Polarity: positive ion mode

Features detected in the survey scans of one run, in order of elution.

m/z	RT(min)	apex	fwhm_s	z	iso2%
570.448	17.28	3.3e1	6	-	-
414.273	17.28	2.1e1	5	-	-
572.516	17.28	6.6e1	6	-	-
482.452	17.28	5.9e1	4	1	-
542.557	17.28	4.9e1	7	-	-
639.527	17.28	2.8e1	4	-	-
490.433	17.28	2.3e1	7	-	-
603.552	17.29	7.5e1	8	-	-
702.683	17.29	7.2e1	7	1	-
549.516	17.29	5.9e1	6	-	-
469.927	17.29	5.8e1	7	-	-
722.566	17.29	2.6e1	5	-	-
149.932	17.29	2.2e1	11	-	-
698.229	17.29	2.0e1	5	-	-
753.687	17.29	1.6e1	4	-	-
659.624	17.30	7.3e1	5	-	-
730.719	17.30	5.0e1	4	-	-
584.521	17.30	4.8e1	5	-	-
569.585	17.30	4.3e1	4	-	-
698.207	17.30	2.5e1	5	-	-
727.704	17.30	2.4e1	5	-	-
637.632	17.31	7.4e1	5	-	-
539.536	17.31	6.3e1	7	-	-
326.881	17.31	2.9e1	16	-	-
485.489	17.31	1.7e1	5	-	-
704.697	17.32	7.2e1	15	-	-
520.485	17.32	7.0e1	10	-	-
673.631	17.32	6.0e1	6	-	-
557.480	17.32	3.5e1	5	-	-
754.703	17.32	3.0e1	4	-	-
124.084	17.32	1.5e1	4	-	-
565.548	17.33	7.7e1	6	-	-
657.591	17.33	5.5e1	6	-	-
714.677	17.33	5.4e1	7	-	-
545.482	17.33	3.8e1	9	-	-
751.531	17.33	3.3e1	3	-	-
870.774	17.33	2.8e1	11	-	-
974.816	17.33	2.4e1	5	-	-
401.936	17.34	3.9e1	24	-	-
509.470	17.34	3.8e1	3	-	-
738.677	17.34	3.8e1	5	-	-
497.474	17.34	3.4e1	13	-	-
575.402	17.34	3.1e1	6	-	-
508.476	17.34	6.1e1	5	-	-
469.919	17.34	4.9e1	7	-	-
683.619	17.34	4.3e1	8	-	-
746.729	17.34	3.8e1	4	-	-
385.285	17.34	2.7e1	8	-	-
491.429	17.34	2.3e1	6	-	-
571.586	17.34	2.2e1	5	-	-
737.546	17.34	1.8e1	5	-	-
1006.762	17.34	1.8e1	4	-	-
637.641	17.35	7.4e1	4	-	-
496.479	17.35	6.3e1	4	-	-
687.645	17.35	5.6e1	14	-	-
569.571	17.35	5.4e1	3	-	-
504.444	17.35	3.7e1	6	-	-
687.426	17.35	2.9e1	5	-	-
393.303	17.35	2.8e1	5	-	-
563.530	17.36	7.1e1	5	-	-
597.608	17.36	6.8e1	5	-	-
654.594	17.36	6.0e1	6	-	-
732.728	17.36	5.6e1	6	-	-
556.574	17.36	5.0e1	6	-	-
605.904	17.36	3.8e1	13	-	-
643.586	17.37	5.8e1	8	-	-
521.483	17.37	5.6e1	9	-	-
611.630	17.37	5.5e1	4	-	-
730.694	17.37	5.3e1	3	-	-
701.664	17.37	4.8e1	11	-	-
518.465	17.37	4.4e1	18	-	-
544.483	17.37	4.3e1	7	-	-
529.444	17.37	3.0e1	5	-	-
543.461	17.37	2.8e1	7	-	-
539.525	17.38	6.4e1	8	-	-
532.479	17.38	6.1e1	14	-	-
537.512	17.38	5.5e1	5	-	-
494.457	17.38	4.9e1	8	-	-
484.484	17.38	4.1e1	9	-	-
492.451	17.38	3.9e1	15	-	-
726.681	17.38	3.8e1	9	-	-
478.431	17.38	3.3e1	9	-	-
786.739	17.38	2.5e1	5	-	-
304.976	17.38	2.0e1	5	-	-
659.608	17.39	7.2e1	8	-	-
665.652	17.39	6.5e1	5	-	-
677.653	17.39	6.3e1	7	-	-
714.689	17.39	4.9e1	6	-	-
712.672	17.39	4.5e1	10	-	-
717.699	17.39	4.1e1	7	-	-
527.535	17.39	3.5e1	6	-	-
444.332	17.39	2.7e1	8	-	-
468.445	17.39	2.6e1	6	-	-
327.240	17.39	1.7e1	4	-	-
663.664	17.39	6.0e1	5	-	-
498.497	17.39	5.8e1	16	-	-
673.883	17.39	2.7e1	5	-	-
721.746	17.39	2.0e1	6	-	-
561.503	17.40	6.6e1	3	-	-
547.496	17.40	6.4e1	25	-	-
